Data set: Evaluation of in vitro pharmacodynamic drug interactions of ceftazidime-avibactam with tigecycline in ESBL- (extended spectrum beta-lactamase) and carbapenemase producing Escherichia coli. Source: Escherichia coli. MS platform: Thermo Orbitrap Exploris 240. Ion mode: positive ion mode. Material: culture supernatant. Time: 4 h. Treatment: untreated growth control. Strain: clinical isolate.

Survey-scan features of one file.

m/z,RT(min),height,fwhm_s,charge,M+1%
66.253,6.04,5.6e5,4,-,-
150.082,6.04,5.3e5,8,-,-
601.264,6.04,5.1e5,5,-,-
699.340,6.05,6.6e6,7,1,34
721.322,6.05,2.6e6,8,1,30
248.108,6.05,1.4e6,7,-,-
355.161,6.05,1.0e6,7,-,-
606.316,6.05,6.6e5,8,-,-
372.156,6.07,6.3e6,10,1,16
173.128,6.07,5.2e6,4,1,11
532.279,6.07,1.8e6,9,1,36
104.107,6.07,1.1e6,4,-,-
152.062,6.07,1.1e6,7,-,-
628.300,6.07,9.3e5,8,1,28
737.296,6.07,8.7e5,8,1,46
709.378,6.07,5.7e5,6,-,-
378.202,6.08,4.1e6,8,1,23
655.314,6.08,3.8e6,5,1,34
511.287,6.08,2.9e6,11,1,26
150.054,6.08,2.5e6,11,-,-
575.321,6.08,2.1e6,6,1,24
677.296,6.08,1.8e6,6,1,28
472.284,6.08,1.6e6,19,-,-
150.063,6.08,1.5e6,6,-,-
401.185,6.08,8.3e5,6,-,-
445.265,6.08,7.5e5,7,-,-
693.270,6.08,5.9e5,5,-,-
727.368,6.08,5.4e5,6,-,-
520.279,6.10,4.5e6,11,1,24
344.104,6.10,3.7e6,6,1,11
657.324,6.10,1.6e6,6,1,34
352.020,6.10,1.1e6,4,-,-
129.102,6.10,1.0e6,14,-,-
157.097,6.10,8.2e5,15,-,-
611.288,6.10,7.4e5,4,-,-
224.139,6.10,5.4e5,7,-,-
591.316,6.11,6.5e6,5,1,26
328.130,6.11,2.2e6,6,1,19
265.154,6.11,1.8e6,11,1,13
138.055,6.11,1.4e6,11,-,-
667.377,6.11,1.2e6,10,1,46
613.298,6.11,1.1e6,6,-,-
531.295,6.11,9.1e5,6,1,28
533.269,6.11,5.3e5,12,-,-
330.202,6.13,4.2e6,7,1,16
102.055,6.13,3.9e6,12,1,7
61.011,6.13,2.8e6,12,-,-
151.057,6.13,2.3e6,12,-,-
138.048,6.13,1.7e6,12,-,-
400.186,6.13,1.5e6,6,-,-
251.114,6.13,1.4e6,7,-,-
151.055,6.13,1.3e6,13,-,-
320.196,6.13,1.2e6,7,1,20
316.198,6.13,1.1e6,6,-,-
663.370,6.13,9.9e5,7,1,46
226.082,6.13,9.6e5,9,-,-
615.370,6.13,8.4e5,5,-,-
109.063,6.13,8.0e5,12,-,-
483.292,6.13,7.3e5,12,-,-
505.276,6.13,7.1e5,7,-,-
228.417,6.13,7.0e5,12,-,-
527.193,6.13,5.9e5,13,-,-
570.324,6.13,5.6e5,8,-,-
211.144,6.15,3.0e6,7,1,12
287.173,6.15,2.7e6,7,-,-
593.326,6.15,2.5e6,7,1,29
183.149,6.15,1.8e6,7,-,-
245.149,6.15,1.2e6,7,-,-
519.255,6.15,1.1e6,8,1,27
87.026,6.15,1.1e6,11,-,-
511.219,6.15,7.2e5,13,-,-
71.544,6.15,6.2e5,5,-,-
728.418,6.15,5.4e5,7,-,-
685.353,6.15,5.2e5,5,-,-
308.158,6.16,5.0e6,7,1,14
470.297,6.16,2.9e6,7,1,22
491.250,6.16,2.6e6,7,1,34
511.323,6.16,1.2e6,7,1,31
133.034,6.16,9.6e5,7,-,-
197.128,6.16,8.6e5,9,-,-
150.033,6.16,6.9e5,12,-,-
401.222,6.16,6.1e5,9,-,-
134.031,6.16,5.4e5,12,-,-
286.163,6.18,8.7e5,7,-,-
481.205,6.18,8.7e5,8,1,20
302.207,6.18,7.5e5,10,-,-
443.250,6.19,5.0e6,13,1,21
157.133,6.19,2.4e6,10,-,-
645.381,6.19,1.8e6,8,1,37
352.186,6.19,1.7e6,7,1,13
150.055,6.19,1.1e6,5,-,-
465.231,6.19,8.9e5,10,1,22
74.060,6.19,7.2e5,18,-,-
204.136,6.19,5.5e5,9,-,-
320.160,6.19,5.3e5,12,-,-
574.344,6.21,2.8e6,17,-,-
400.219,6.21,2.6e6,13,-,-
556.333,6.21,1.3e6,8,1,21
313.121,6.21,8.6e5,6,-,-
185.128,6.21,8.2e5,9,-,-
308.124,6.21,6.0e5,6,-,-
659.396,6.21,5.9e5,8,-,-
657.380,6.21,5.4e5,7,-,-
457.265,6.22,2.3e6,18,1,22
60.055,6.22,1.2e6,5,-,-
412.184,6.24,7.6e5,7,-,-
369.249,6.24,6.6e5,9,-,-
74.060,6.24,6.2e5,6,-,-
588.359,6.25,9.1e5,7,1,38
683.371,6.27,9.4e5,15,1,43
599.375,6.27,9.2e5,6,1,33
733.433,6.27,8.0e5,6,1,29
396.210,6.27,7.0e5,7,-,-
433.276,6.27,5.6e5,6,-,-
555.244,6.29,1.2e6,15,1,33
473.282,6.29,9.9e5,6,1,17
508.287,6.29,9.6e5,6,1,25
227.152,6.29,7.7e5,8,-,-
106.050,6.29,5.8e5,32,-,-
674.386,6.29,5.4e5,7,-,-
60.055,6.30,3.1e6,5,-,-
209.128,6.30,2.3e6,11,1,17
419.261,6.30,1.4e6,10,1,22
471.221,6.30,8.5e5,14,1,31
452.190,6.30,7.9e5,11,1,23
436.216,6.30,7.6e5,9,-,-
399.223,6.30,7.3e5,15,-,-
456.208,6.32,8.8e5,6,1,22
414.234,6.33,4.0e6,10,1,22
585.360,6.33,2.4e6,10,1,31
431.250,6.33,9.8e5,6,1,37
195.087,6.33,7.4e5,5,-,-
449.239,6.35,6.1e6,11,1,24
226.130,6.35,3.7e6,6,1,12
130.050,6.35,2.4e6,8,1,7
200.103,6.35,1.3e6,10,-,-
215.132,6.35,1.2e6,6,-,-
172.097,6.35,1.1e6,6,-,-
215.133,6.35,1.0e6,6,-,-
487.195,6.35,1.0e6,13,1,25
145.108,6.36,5.4e6,6,1,8
120.081,6.36,5.0e6,30,-,-
320.171,6.36,5.0e6,6,1,16
398.168,6.36,5.0e6,8,1,18
491.250,6.36,4.1e6,7,1,27
582.324,6.36,3.1e6,9,1,29
441.234,6.36,2.8e6,18,1,23
472.276,6.36,1.3e6,6,-,-
90.055,6.36,1.2e6,4,-,-
462.234,6.36,1.0e6,8,-,-
191.118,6.36,9.8e5,6,-,-
215.144,6.36,9.5e5,10,-,-
238.120,6.36,7.1e5,5,-,-
382.194,6.38,5.0e6,8,1,15
243.134,6.38,2.7e6,28,1,17
157.097,6.38,1.3e6,7,-,-
444.245,6.38,9.3e5,11,1,43
575.347,6.38,7.7e5,18,1,29
361.209,6.38,6.4e5,7,-,-
719.417,6.39,3.5e6,6,1,35
741.399,6.39,1.1e6,6,1,40
212.037,6.39,9.2e5,7,-,-
86.095,6.39,5.2e5,7,-,-
380.192,6.41,2.5e6,8,1,21
638.338,6.41,1.1e6,8,1,31
592.354,6.41,8.5e5,6,1,37
215.133,6.41,6.5e5,9,-,-
225.123,6.41,5.3e5,18,-,-
187.144,6.42,4.6e6,14,1,13
281.149,6.42,3.7e6,8,1,21
74.060,6.42,2.3e6,13,-,-
126.077,6.42,1.6e6,6,-,-
174.112,6.42,9.3e5,20,-,-
288.191,6.42,9.1e5,18,1,16
74.059,6.42,7.1e5,12,-,-
255.131,6.44,4.2e6,8,1,10
234.146,6.44,1.9e6,9,-,-
271.105,6.44,1.6e6,7,-,-
366.202,6.44,9.3e5,7,-,-
397.255,6.44,6.1e5,10,-,-
97.076,6.45,7.3e5,14,-,-
392.185,6.47,5.9e6,6,1,21
328.223,6.47,8.2e5,4,-,-
123.103,6.47,7.3e5,7,-,-
488.253,6.47,6.9e5,21,-,-
530.317,6.47,5.6e5,22,-,-
308.124,6.47,5.3e5,4,-,-
430.140,6.47,5.1e5,5,-,-
414.166,6.48,6.4e5,5,-,-
346.197,6.50,8.9e5,12,-,-
456.245,6.52,1.8e6,8,1,28
233.158,6.52,1.2e6,4,-,-
313.121,6.52,1.1e6,6,-,-
478.206,6.52,5.5e5,11,-,-
415.255,6.52,5.4e5,18,-,-
521.271,6.53,1.7e6,6,1,21
419.249,6.53,1.0e6,6,-,-
387.260,6.53,7.4e5,6,-,-
376.186,6.55,2.4e6,8,1,23
148.097,6.55,1.4e6,18,-,-
462.232,6.55,1.1e6,9,1,29
556.333,6.55,7.7e5,11,-,-
598.318,6.55,7.5e5,10,1,36
416.179,6.56,1.0e6,6,1,20
353.179,6.56,1.0e6,7,1,17
432.152,6.56,8.0e5,6,1,26
545.328,6.56,6.5e5,7,-,-
74.023,6.56,5.9e5,8,-,-
256.165,6.56,5.7e5,18,-,-
331.197,6.58,4.1e6,7,1,12
199.107,6.58,1.0e6,13,-,-
214.155,6.58,7.8e5,13,-,-
175.107,6.58,5.8e5,12,-,-
412.182,6.59,2.0e6,7,1,22
529.261,6.59,1.1e6,6,1,26
369.153,6.59,9.3e5,6,-,-
344.145,6.59,9.1e5,7,-,-
434.164,6.59,5.2e5,6,-,-
448.276,6.61,2.2e6,5,1,15
245.160,6.61,2.0e6,6,1,8
455.249,6.61,1.0e6,9,1,19
241.154,6.61,8.2e5,20,-,-
529.297,6.62,3.0e6,7,1,30
83.049,6.62,1.4e6,7,-,-
405.155,6.62,1.1e6,7,-,-
287.179,6.62,1.0e6,7,-,-
435.281,6.62,7.5e5,5,-,-
403.255,6.62,7.4e5,7,-,-
500.307,6.62,5.4e5,9,-,-
551.279,6.62,5.3e5,7,-,-
291.084,6.62,5.2e5,5,-,-
342.142,6.64,2.6e6,6,1,11
421.265,6.64,2.4e6,7,1,24
76.094,6.64,2.1e6,9,-,-
518.318,6.64,1.5e6,8,1,24
173.128,6.64,9.1e5,20,-,-
607.365,6.64,6.4e5,6,-,-
82.065,6.64,5.9e5,7,-,-
646.376,6.64,5.5e5,7,-,-
377.239,6.64,5.1e5,6,-,-
326.168,6.65,3.7e6,7,1,11
308.158,6.65,9.9e5,7,-,-
354.142,6.65,7.4e5,19,-,-
324.131,6.65,6.9e5,8,-,-
516.302,6.65,6.6e5,7,-,-
381.153,6.65,5.9e5,8,-,-
619.365,6.65,5.4e5,7,-,-
316.186,6.67,5.7e6,28,1,20
118.089,6.67,2.5e6,8,-,-
553.333,6.67,2.1e6,21,1,30
661.375,6.67,1.5e6,4,1,30
118.103,6.67,1.3e6,8,-,-
313.132,6.67,1.2e6,8,-,-
338.168,6.67,1.1e6,22,-,-
245.149,6.67,9.2e5,27,-,-
401.287,6.67,8.8e5,41,1,30
116.067,6.67,8.1e5,4,-,-
245.124,6.67,7.3e5,20,-,-
396.153,6.67,6.8e5,5,-,-
643.365,6.67,5.6e5,4,-,-
454.302,6.67,5.3e5,21,-,-
403.140,6.67,5.2e5,6,-,-
123.103,6.69,4.0e6,14,-,-
76.094,6.69,3.1e6,6,-,-
380.179,6.69,1.2e6,5,-,-
73.078,6.69,8.8e5,11,-,-
118.075,6.69,8.1e5,3,-,-
405.224,6.69,7.1e5,5,-,-
429.270,6.70,1.3e6,6,1,29
475.221,6.70,1.0e6,6,-,-
104.107,6.70,1.0e6,5,-,-
116.053,6.70,7.1e5,4,-,-
340.184,6.70,5.1e5,9,-,-
318.202,6.72,5.1e6,11,1,17
300.203,6.72,3.9e6,9,1,19
156.076,6.72,1.5e6,8,-,-
178.086,6.72,1.4e6,5,-,-
116.053,6.72,1.2e6,4,-,-
366.127,6.72,1.1e6,5,-,-
383.240,6.72,9.7e5,8,-,-
600.334,6.72,9.0e5,11,1,38
516.187,6.72,5.2e5,5,-,-
344.145,6.73,4.6e6,5,1,16
181.097,6.73,1.4e6,9,-,-
305.113,6.73,1.4e6,5,-,-
116.087,6.73,1.4e6,5,-,-
683.371,6.73,7.7e5,10,1,34
484.287,6.75,3.0e6,7,1,30
459.208,6.75,2.2e6,6,1,30
483.169,6.75,8.9e5,5,-,-
402.213,6.75,5.2e5,7,-,-
198.123,6.76,4.3e6,10,1,12
344.254,6.76,6.9e5,10,-,-
131.081,6.79,7.6e5,9,-,-
292.165,6.81,5.2e6,7,1,18
260.160,6.81,4.4e6,6,1,13
116.067,6.81,4.1e6,7,-,-
519.253,6.81,3.1e6,7,1,22
275.207,6.81,1.9e6,49,-,-
535.227,6.81,1.5e6,7,1,24
514.171,6.81,1.4e6,8,-,-
282.142,6.81,1.2e6,5,-,-
171.113,6.81,1.1e6,7,-,-
200.114,6.82,3.0e6,6,-,-
376.190,6.82,1.1e6,7,-,-
399.108,6.82,1.1e6,7,-,-
375.223,6.82,1.1e6,6,-,-
68.049,6.82,8.2e5,11,-,-
483.242,6.82,7.0e5,5,-,-
298.116,6.82,5.8e5,4,-,-
461.260,6.84,5.2e6,5,1,21
274.176,6.84,4.6e6,6,1,15
228.145,6.84,4.5e6,7,-,-
330.202,6.84,2.4e6,6,1,17
296.158,6.84,1.3e6,4,-,-
199.144,6.84,7.7e5,7,-,-
211.105,6.84,7.0e5,7,-,-
171.149,6.84,5.8e5,9,-,-
286.212,6.85,4.2e6,9,1,15
365.179,6.85,2.6e6,9,1,17
570.323,6.85,1.1e6,6,-,-
74.078,6.85,9.8e5,15,-,-
417.234,6.85,8.5e5,8,-,-
633.380,6.85,7.6e5,5,-,-
568.308,6.85,6.1e5,11,-,-
685.387,6.85,5.6e5,6,-,-
381.153,6.87,1.4e6,6,-,-
631.365,6.87,5.4e5,8,-,-
508.248,6.87,5.4e5,25,-,-
702.402,6.89,4.3e6,6,1,39
116.080,6.89,1.5e6,9,-,-
228.417,6.89,1.3e6,22,-,-
645.417,6.89,1.2e6,5,-,-
412.189,6.89,1.0e6,5,-,-
148.060,6.89,6.3e5,6,-,-
675.391,6.89,6.2e5,9,-,-
640.354,6.90,6.4e6,5,1,33
741.399,6.90,5.0e6,5,1,37
398.168,6.90,5.0e6,6,1,16
117.067,6.90,4.9e6,16,-,-
213.159,6.90,3.8e6,6,-,-
116.087,6.90,3.7e6,4,-,-
572.328,6.90,2.9e6,7,1,32
475.275,6.90,2.6e6,6,1,24
185.165,6.90,2.0e6,5,-,-
116.079,6.90,1.6e6,7,-,-
677.349,6.90,1.1e6,6,-,-
783.411,6.90,1.1e6,4,-,-
312.166,6.90,1.0e6,7,-,-
446.189,6.90,6.5e5,6,-,-
757.372,6.90,6.5e5,5,-,-
142.086,6.90,5.3e5,15,-,-
318.144,6.92,6.3e6,10,1,20
118.074,6.92,5.9e6,16,-,-
116.074,6.92,4.1e6,13,-,-
458.191,6.92,3.9e6,6,1,23
143.118,6.92,2.6e6,10,-,-
182.081,6.92,1.4e6,7,-,-
116.078,6.92,1.2e6,13,-,-
71.062,6.92,1.1e6,12,-,-
724.384,6.92,9.8e5,6,-,-
517.297,6.92,9.8e5,5,-,-
746.428,6.92,8.8e5,7,1,41
361.209,6.92,8.3e5,5,-,-
247.128,6.92,6.1e5,6,-,-
70.057,6.92,5.9e5,11,-,-
493.265,6.92,5.2e5,6,-,-
303.131,6.92,5.1e5,6,-,-
717.401,6.93,6.2e6,6,1,39
116.075,6.93,2.9e6,14,-,-
739.383,6.93,1.4e6,5,1,36
412.218,6.93,5.2e5,10,-,-
116.087,6.95,3.7e6,6,-,-
116.054,6.95,3.2e6,12,-,-
700.386,6.95,1.5e6,5,-,-
116.037,6.95,1.5e6,5,-,-
399.234,6.95,1.0e6,6,-,-
555.313,6.95,7.4e5,14,-,-
162.112,6.96,6.1e6,3,-,-
715.386,6.96,6.0e6,4,1,45
380.179,6.96,5.3e6,5,1,23
346.197,6.96,2.5e6,5,1,19
570.312,6.96,2.2e6,4,1,36
744.412,6.96,1.9e6,4,-,-
396.153,6.96,1.7e6,5,-,-
271.129,6.96,1.3e6,5,-,-
737.367,6.96,1.3e6,4,-,-
515.282,6.96,9.8e5,5,-,-
359.194,6.96,7.7e5,5,-,-
425.179,6.96,7.6e5,14,-,-
440.213,6.96,5.1e5,6,-,-
272.160,6.98,6.5e6,6,1,14
70.066,6.98,2.2e6,6,-,-
195.087,6.98,1.9e6,14,-,-
503.271,6.98,1.1e6,5,-,-
629.349,6.98,6.7e5,4,-,-
240.134,6.99,1.6e6,10,-,-
442.197,6.99,1.2e6,6,1,43
70.067,6.99,9.1e5,13,-,-
275.123,7.01,2.1e6,5,-,-
